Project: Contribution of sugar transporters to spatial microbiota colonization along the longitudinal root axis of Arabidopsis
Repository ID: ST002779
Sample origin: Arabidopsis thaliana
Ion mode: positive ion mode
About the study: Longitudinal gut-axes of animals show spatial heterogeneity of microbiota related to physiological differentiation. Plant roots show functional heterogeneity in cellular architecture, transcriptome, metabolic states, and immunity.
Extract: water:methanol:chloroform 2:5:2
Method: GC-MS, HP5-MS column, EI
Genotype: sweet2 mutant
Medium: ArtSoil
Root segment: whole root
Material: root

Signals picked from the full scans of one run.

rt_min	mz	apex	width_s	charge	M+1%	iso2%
17.09	204.1	1.0e4	3	-	-	-
17.09	190.0	2.5e3	3	-	-	-
17.09	344.2	1.2e4	2	-	-	-
17.09	587.3	1.1e4	2	1	52	-
17.09	270.1	1.1e4	2	-	-	-
17.09	345.1	7.9e3	2	-	-	-
17.09	225.0	5.5e3	3	-	-	-
17.09	181.0	5.3e3	2	-	-	-
17.09	169.0	4.5e3	3	-	-	-
17.09	308.0	4.2e3	2	-	-	-
17.09	142.0	4.1e3	3	-	-	-
17.09	367.1	3.8e3	2	1	32	-
17.09	319.1	3.6e3	2	-	-	-
17.09	205.1	3.5e3	5	-	-	-
17.09	371.1	2.7e3	2	1	37	-
17.09	434.2	2.3e3	2	1	47	18
17.09	409.1	2.2e3	2	1	32	13
17.10	191.1	1.8e4	2	1	20	20
17.10	255.1	1.5e4	2	1	23	-
17.10	217.1	1.4e4	3	-	-	-
17.10	422.1	1.4e4	2	1	45	23
17.10	398.1	1.3e4	2	1	32	15
17.10	369.1	1.1e4	2	-	-	-
17.10	318.1	9.2e3	2	-	-	-
17.10	239.0	8.9e3	2	1	25	-
17.10	305.1	7.3e3	2	-	-	-
17.10	370.1	6.4e3	2	-	-	-
17.10	407.1	6.4e3	2	1	30	-
17.10	387.1	5.4e3	2	1	41	-
17.10	373.1	5.2e3	2	1	38	-
17.10	497.2	4.8e3	2	1	39	-
17.10	245.1	4.6e3	3	-	-	-
17.10	433.2	4.4e3	2	-	-	-
17.10	432.2	4.0e3	2	-	-	-
17.10	383.1	3.5e3	2	-	-	-
17.10	306.1	3.4e3	2	-	-	-
17.10	381.1	2.6e3	2	-	-	-
17.10	395.1	2.6e3	2	-	-	-
17.10	469.1	2.4e3	2	-	-	-
17.10	226.0	2.3e3	3	-	-	-
17.10	230.1	7.5e3	3	-	-	-
17.10	394.1	5.7e3	2	-	-	-
17.10	389.1	3.9e3	2	1	35	-
17.10	331.1	3.0e3	3	-	-	-
17.12	114.0	3.9e3	2	-	-	-
17.12	141.0	2.9e3	3	-	-	-
17.12	100.0	1.2e4	2	-	-	-
17.12	115.0	9.7e3	2	-	-	-
17.12	244.1	8.5e3	3	-	-	-
17.12	218.1	8.2e3	4	-	-	-
17.12	155.1	7.9e3	3	-	-	-
17.12	210.0	7.1e3	2	-	-	-
17.12	274.1	6.1e3	2	-	-	-
17.12	154.0	5.4e3	2	-	-	-
17.12	116.0	4.4e3	2	-	-	-
17.12	139.0	4.1e3	2	-	-	-
17.12	188.0	4.0e3	2	-	-	-
17.12	258.0	3.8e3	2	-	-	-
17.12	253.0	3.4e3	3	-	-	-
17.12	182.0	3.3e3	2	-	-	-
17.12	98.0	3.0e3	2	-	-	-
17.12	140.0	2.7e3	2	-	-	-
17.12	146.1	2.3e3	2	-	-	-
17.12	197.0	2.2e3	4	-	-	-
17.12	297.1	7.4e3	1	1	29	-
17.12	324.2	7.2e3	1	-	-	-
17.12	259.1	6.7e3	2	1	27	15
17.12	216.1	6.0e3	2	-	-	-
17.12	426.2	5.2e3	1	1	36	24
17.12	488.3	5.2e3	2	1	47	26
17.12	346.1	4.4e3	3	-	-	-
17.12	195.0	3.3e3	3	-	-	-
17.12	347.1	3.0e3	2	-	-	-
17.12	172.0	3.0e3	2	-	-	-
17.12	102.0	3.0e3	2	-	-	-
17.12	232.1	2.8e3	2	-	-	-
17.12	252.1	2.3e3	2	-	-	-
17.12	275.1	2.3e3	1	-	-	-
17.13	516.3	8.2e3	1	1	40	23
17.13	531.2	3.6e3	2	1	54	23
17.13	179.0	2.9e3	2	-	-	-
17.19	189.0	5.8e3	2	1	23	-
17.19	235.1	4.5e3	2	-	-	-
17.19	262.1	3.2e3	2	-	-	-
17.19	231.1	2.7e3	2	-	-	-
17.19	177.0	2.4e3	2	-	-	-
17.20	172.1	1.1e4	2	-	-	-
17.20	364.2	4.9e3	2	-	-	-
17.20	173.1	4.9e3	2	-	-	-
17.20	365.2	4.3e3	2	1	40	21
17.20	395.2	4.1e3	2	-	-	-
17.20	277.1	3.1e3	2	-	-	-
17.20	245.1	2.6e3	2	-	-	-
17.20	89.0	2.5e3	2	-	-	-
17.20	394.2	9.0e3	2	-	-	-
17.20	305.1	5.5e3	2	-	-	-
17.20	393.2	4.8e3	2	-	-	-
17.20	221.1	4.3e3	2	-	-	-
17.20	306.1	3.1e3	2	-	-	-
17.21	81.0	4.1e3	2	-	-	-
17.21	331.1	2.5e3	2	-	-	-
17.23	226.0	2.2e3	2	-	-	-
17.25	66.1	2.2e3	2	-	-	-
17.29	326.9	5.1e3	2	1	29	26
17.29	503.1	4.5e3	2	1	50	-
17.29	325.0	4.0e3	2	-	-	-
17.29	297.0	2.6e3	2	1	25	-
17.29	433.1	2.4e3	1	1	23	-
17.29	279.1	2.3e3	2	-	-	-
17.29	341.0	1.3e4	2	1	35	23
17.29	295.1	1.1e4	2	-	-	-
17.29	267.0	6.2e3	2	1	27	23
17.29	415.0	6.2e3	2	1	37	-
17.29	401.0	6.2e3	2	-	-	-
17.29	369.1	3.5e3	2	-	-	-
17.29	265.0	3.3e3	2	-	-	-
17.29	205.1	3.2e3	2	-	-	-
17.29	402.0	2.8e3	2	-	-	-
17.29	339.0	2.2e3	2	1	38	-
17.29	399.0	2.2e3	2	-	-	-
17.30	296.1	4.1e3	2	-	-	-
17.31	116.0	2.8e3	2	-	-	-
17.31	156.0	2.8e3	2	-	-	-
17.31	174.1	3.6e3	2	-	-	-
17.31	144.1	3.6e3	2	-	-	-
17.32	70.0	3.6e3	2	-	-	-
17.33	284.2	8.3e3	2	1	20	-
17.33	152.1	3.4e3	2	-	-	-
17.37	331.1	2.7e3	2	-	-	-
17.38	368.2	3.6e3	2	1	37	-
17.39	117.1	9.8e3	2	-	-	-
17.39	116.0	4.7e3	2	-	-	-
17.39	161.0	2.7e3	2	-	-	-
17.57	98.0	4.7e3	2	-	-	-
17.57	85.0	3.3e3	2	-	-	-
17.61	319.1	5.5e3	3	1	32	20
17.61	205.1	4.7e3	3	-	-	-
17.62	165.1	3.8e3	2	-	-	-
17.62	290.1	1.3e4	3	1	30	12
17.62	133.0	5.8e3	3	-	-	-
17.62	342.1	2.5e3	2	1	38	26
17.62	253.0	2.3e3	3	-	-	-
17.66	131.0	9.0e3	2	-	-	-
17.69	221.1	9.9e3	2	1	27	14
17.69	281.0	5.0e3	3	1	29	-
17.69	295.1	4.2e3	2	-	-	-
17.69	369.1	2.8e3	2	-	-	-
17.72	245.1	2.3e3	2	-	-	-
17.79	355.3	5.1e3	2	1	29	-
17.80	204.1	9.3e3	2	-	-	-
17.80	205.0	2.8e3	4	-	-	-
17.82	459.2	3.5e3	2	1	47	-
17.83	217.1	2.1e4	2	1	26	12
17.83	101.0	2.7e3	2	-	-	-
17.83	89.0	2.3e3	3	-	-	-
17.83	314.1	3.2e3	3	-	-	-
17.83	210.9	2.4e3	2	-	-	-
17.83	129.0	7.1e3	3	-	-	-
17.83	357.1	6.6e3	2	1	37	25
17.83	161.0	2.8e3	2	-	-	-
17.83	116.0	2.4e3	3	-	-	-
17.84	247.1	7.1e3	2	1	24	-
17.84	157.1	3.9e3	2	-	-	-
17.84	387.1	1.8e4	2	1	37	22
17.84	160.0	4.3e3	2	-	-	-
17.84	471.2	2.7e3	1	-	-	-
17.84	331.1	2.7e3	2	1	35	-
17.91	331.1	7.0e3	2	-	-	-
17.91	116.0	5.7e3	2	-	-	-
17.91	189.0	4.4e3	2	-	-	-
17.91	332.1	2.7e3	2	-	-	-
17.92	357.1	2.1e4	2	1	28	18
17.92	129.0	1.8e4	2	-	-	-
17.92	160.1	1.8e4	2	-	-	-
17.92	131.0	1.4e4	2	1	14	-
17.92	133.0	1.2e4	2	-	-	-
17.92	157.0	1.1e4	2	-	-	-
17.92	191.0	1.1e4	2	1	21	-
17.92	204.1	1.0e4	2	-	-	-
17.92	161.0	9.1e3	2	1	20	23
17.92	471.2	8.6e3	2	1	43	25
17.92	103.0	8.1e3	2	1	14	-
17.92	218.1	6.9e3	2	-	-	-
17.92	101.0	5.7e3	2	-	-	-
17.92	117.0	5.7e3	3	-	-	-
17.92	211.0	5.1e3	2	-	-	-
17.92	186.1	4.8e3	2	-	-	-
17.92	230.1	4.6e3	2	-	-	-
17.92	205.1	4.3e3	2	-	-	-
17.92	283.0	4.2e3	2	1	32	-
17.92	89.0	3.8e3	2	-	-	-
17.92	193.0	3.6e3	2	1	24	-
17.92	105.0	3.4e3	2	-	-	-
17.92	219.0	3.4e3	2	1	26	-
17.92	143.0	3.2e3	2	-	-	-
17.92	228.0	3.2e3	2	-	-	-
17.92	203.0	3.1e3	2	-	-	-
17.92	158.0	3.1e3	2	-	-	-
17.92	407.2	3.0e3	2	-	-	-
17.92	229.0	2.9e3	2	-	-	-
17.92	274.1	2.7e3	2	-	-	-
17.92	243.0	2.7e3	2	-	-	-
17.92	376.1	2.7e3	2	1	41	26
17.92	286.1	2.7e3	2	-	-	-
17.92	305.1	2.5e3	2	-	-	-
17.92	234.0	2.4e3	2	-	-	-
17.92	171.0	2.3e3	2	-	-	-
17.92	314.1	1.0e4	2	-	-	-
17.92	130.0	5.6e3	2	-	-	-
17.92	231.1	4.3e3	2	-	-	-
17.92	225.0	3.1e3	2	-	-	-
17.92	341.0	2.8e3	2	-	-	-
17.92	135.0	2.5e3	3	-	-	-
17.92	72.0	2.4e3	3	-	-	-
17.92	285.0	2.3e3	2	-	-	-
17.92	269.0	2.3e3	2	-	-	-
17.92	227.0	2.3e3	2	-	-	-
17.92	244.1	2.2e3	2	-	-	-
17.92	173.0	2.2e3	2	-	-	-
17.92	115.0	2.3e3	3	-	-	-
18.02	285.2	3.8e3	2	1	29	-
18.02	267.1	2.4e3	2	-	-	-
18.02	417.2	4.3e3	2	1	30	19
18.02	245.0	3.6e3	2	-	-	-
18.02	205.0	3.5e3	3	-	-	-
18.05	315.1	5.8e3	3	1	29	19
18.05	157.0	2.4e3	2	-	-	-
18.05	299.0	1.5e4	2	1	26	13
18.05	387.1	1.2e4	2	1	37	24
18.05	247.1	5.4e3	2	1	24	19
18.05	357.1	3.8e3	2	1	37	28
18.11	70.0	2.3e3	2	-	-	-
18.11	129.0	8.0e3	2	-	-	-
18.18	217.1	1.6e4	2	-	-	-
18.18	204.1	1.1e4	2	-	-	-
18.18	292.1	4.3e3	2	-	-	-
18.18	305.1	3.7e3	2	-	-	-
18.18	375.1	2.9e3	2	-	-	-
18.18	219.1	3.6e3	2	-	-	-
18.21	239.2	1.0e4	2	1	20	-
18.24	295.1	1.6e4	2	1	32	20
18.24	279.1	3.2e3	2	-	-	-
18.24	370.1	3.0e3	2	-	-	-
18.24	489.1	2.4e3	2	-	-	-
18.24	325.9	2.3e3	1	-	-	-
18.24	341.0	1.7e4	2	1	36	25
18.24	431.1	1.6e4	2	1	31	-
18.24	505.1	9.4e3	2	1	37	17
18.24	415.1	9.1e3	2	1	43	28
18.24	267.0	8.3e3	2	1	29	29
18.24	401.0	7.0e3	2	1	42	-
18.24	369.1	6.6e3	2	-	-	-
18.24	433.2	5.1e3	2	1	44	21
18.24	325.0	4.7e3	2	-	-	-
18.24	265.0	4.2e3	2	-	-	-
18.24	399.0	3.3e3	2	1	43	-
18.24	206.0	3.1e3	3	-	-	-
18.24	339.0	2.7e3	2	1	37	-
18.24	145.0	2.6e3	2	-	-	-
18.24	403.0	2.2e3	2	1	41	-
18.24	103.0	8.7e3	3	1	15	-
18.24	327.0	5.9e3	2	1	36	25
18.24	475.0	2.8e3	2	1	44	-
18.24	308.1	2.6e3	2	-	-	-
18.24	460.9	2.5e3	2	-	-	-
18.24	97.0	2.4e3	4	-	-	-
18.25	205.1	1.1e4	2	-	-	-
18.25	259.1	6.4e3	2	1	23	12
18.25	319.1	6.1e3	2	-	-	-
18.25	189.0	3.5e3	3	-	-	-
18.25	320.1	2.5e3	2	-	-	-
18.25	191.0	1.7e4	2	1	20	18
18.25	331.1	1.3e4	2	1	30	21
18.25	307.1	7.1e3	2	-	-	-
18.25	421.2	5.5e3	2	1	43	24
18.25	305.1	5.0e3	2	1	35	-
18.25	262.1	4.6e3	2	-	-	-
18.25	117.0	4.5e3	4	-	-	-
18.26	204.1	1.3e4	3	-	-	-
18.27	299.0	9.5e3	2	1	27	18
18.27	129.0	7.0e3	3	-	-	-
18.27	387.1	6.0e3	2	1	35	24
18.27	315.1	2.3e3	2	-	-	-
18.37	117.0	6.3e3	2	1	15	-
18.37	369.3	5.7e3	1	1	29	13
18.37	145.1	3.1e3	2	-	-	-
18.37	132.0	3.5e3	2	-	-	-
18.42	205.0	3.2e3	3	-	-	-
18.42	319.1	2.8e3	2	-	-	-
18.42	307.1	2.7e3	2	-	-	-
18.42	262.1	2.4e3	2	1	25	18
18.42	331.1	2.7e3	2	-	-	-
18.46	307.1	2.7e3	2	-	-	-
18.52	197.0	2.3e3	2	1	24	-
18.55	389.1	7.5e3	2	1	37	18
18.55	433.2	3.1e3	2	1	44	22
18.55	345.1	2.5e3	2	-	-	-
18.56	387.1	1.4e4	2	1	38	-
18.56	191.1	1.2e4	2	1	21	-
18.56	343.1	4.2e3	2	1	38	-
18.56	305.1	4.0e3	2	-	-	-
18.56	246.1	3.5e3	2	1	23	16
18.56	432.2	2.9e3	2	-	-	-
18.56	332.1	2.8e3	2	-	-	-
18.56	243.1	2.5e3	3	-	-	-
18.56	217.1	1.6e4	3	-	-	-
18.60	91.0	2.9e3	2	-	-	-
18.63	221.1	9.8e3	2	1	26	15
18.63	295.1	4.9e3	2	-	-	-
18.64	369.1	2.9e3	2	1	39	25
18.65	204.1	1.0e4	2	-	-	-
18.65	361.1	3.5e3	2	-	-	-
18.72	129.0	4.7e3	3	-	-	-
18.77	430.2	4.9e3	2	1	34	27
18.77	520.2	2.3e3	2	1	50	-
18.78	360.1	4.4e3	2	-	-	-
18.78	205.0	3.9e3	2	-	-	-
18.89	165.1	7.8e3	2	1	20	-
18.93	131.0	7.5e3	2	-	-	-
18.95	205.1	4.6e3	2	-	-	-
18.95	204.1	1.8e4	2	-	-	-
18.96	361.2	8.1e3	2	1	38	22
19.01	407.2	2.3e3	2	1	33	-
19.04	191.1	9.5e3	3	1	24	-
19.04	129.0	5.9e3	3	-	-	-
19.04	231.1	5.3e3	2	-	-	-
19.04	273.1	1.5e4	2	1	24	13
19.04	363.2	1.5e4	2	1	30	17
19.04	117.1	1.3e4	2	1	13	-
19.04	103.0	6.4e3	5	-	-	-
19.04	319.1	6.0e3	2	-	-	-
19.04	130.0	5.1e3	3	-	-	-
19.04	157.0	4.9e3	2	-	-	-
19.04	245.1	4.9e3	2	1	29	-
19.04	257.1	4.4e3	2	-	-	-
19.04	183.1	3.9e3	2	-	-	-
19.04	155.0	3.8e3	2	-	-	-
19.04	143.0	3.4e3	3	-	-	-
19.04	229.1	3.2e3	2	-	-	-
19.04	115.0	2.8e3	4	-	-	-
19.04	83.0	2.4e3	2	-	-	-
19.04	320.1	2.3e3	2	-	-	-
19.04	247.1	2.2e3	2	-	-	-
19.04	383.4	7.7e3	2	1	38	13
19.04	189.0	3.9e3	3	-	-	-
19.04	232.0	2.4e3	2	-	-	-
19.06	161.0	2.3e3	2	-	-	-
19.07	116.0	3.3e3	2	-	-	-
19.10	149.0	1.6e4	2	1	14	5
19.10	167.0	5.5e3	2	1	14	-
19.10	70.0	2.4e3	2	-	-	-
19.10	84.0	2.9e3	2	-	-	-
19.10	169.0	5.2e3	2	-	-	-
19.10	319.1	3.0e3	2	-	-	-
19.11	361.2	2.0e4	2	1	38	16
19.11	172.1	1.0e4	1	-	-	-
19.11	271.1	5.4e3	2	1	30	-
19.11	243.1	5.0e3	2	1	28	-
19.11	200.1	3.4e3	2	-	-	-
19.11	289.1	2.9e3	2	1	31	-
19.11	173.0	2.3e3	2	-	-	-
19.11	100.0	2.4e3	2	-	-	-
19.13	415.0	9.0e3	2	1	43	-
19.13	205.1	6.5e3	3	-	-	-
19.13	265.0	5.1e3	2	-	-	-
19.13	145.0	3.3e3	2	-	-	-
19.13	417.1	3.3e3	2	1	38	11
19.13	193.0	2.6e3	4	-	-	-
19.13	341.0	1.9e4	2	1	36	27
19.13	148.0	1.3e4	3	-	-	-
19.13	267.0	9.9e3	2	1	28	21
19.13	369.1	9.3e3	2	1	39	25
19.13	401.0	8.4e3	2	1	38	-
19.13	505.2	8.2e3	2	1	34	14
19.13	325.0	6.3e3	2	-	-	-
19.13	209.0	5.2e3	2	1	18	-
19.13	475.0	3.1e3	1	1	39	-
19.13	459.0	2.6e3	1	1	40	-
19.13	327.0	7.3e3	2	1	29	30
19.13	399.0	3.9e3	2	1	42	-
19.13	279.0	3.8e3	2	-	-	-
19.13	339.0	3.4e3	2	-	-	-
19.13	489.1	3.1e3	2	1	42	-
19.13	461.0	3.0e3	2	1	41	-
19.13	403.0	2.6e3	2	1	31	-
19.13	577.2	2.5e3	2	-	-	-
19.13	325.9	2.4e3	2	-	-	-
19.13	359.0	2.3e3	2	1	36	-
19.14	206.0	2.3e3	3	-	-	-
19.25	205.0	3.5e3	4	-	-	-
19.26	217.1	1.3e4	2	-	-	-
19.26	204.1	1.1e4	2	-	-	-
19.27	361.1	3.1e3	2	-	-	-
19.28	219.0	2.4e3	4	-	-	-
19.34	371.3	4.6e3	1	1	31	11
19.46	361.2	4.8e3	2	1	33	23
19.46	267.0	2.9e3	2	1	28	-
19.51	221.1	8.8e3	2	1	21	17
19.51	369.1	3.1e3	2	-	-	-
19.51	142.0	2.8e3	2	-	-	-
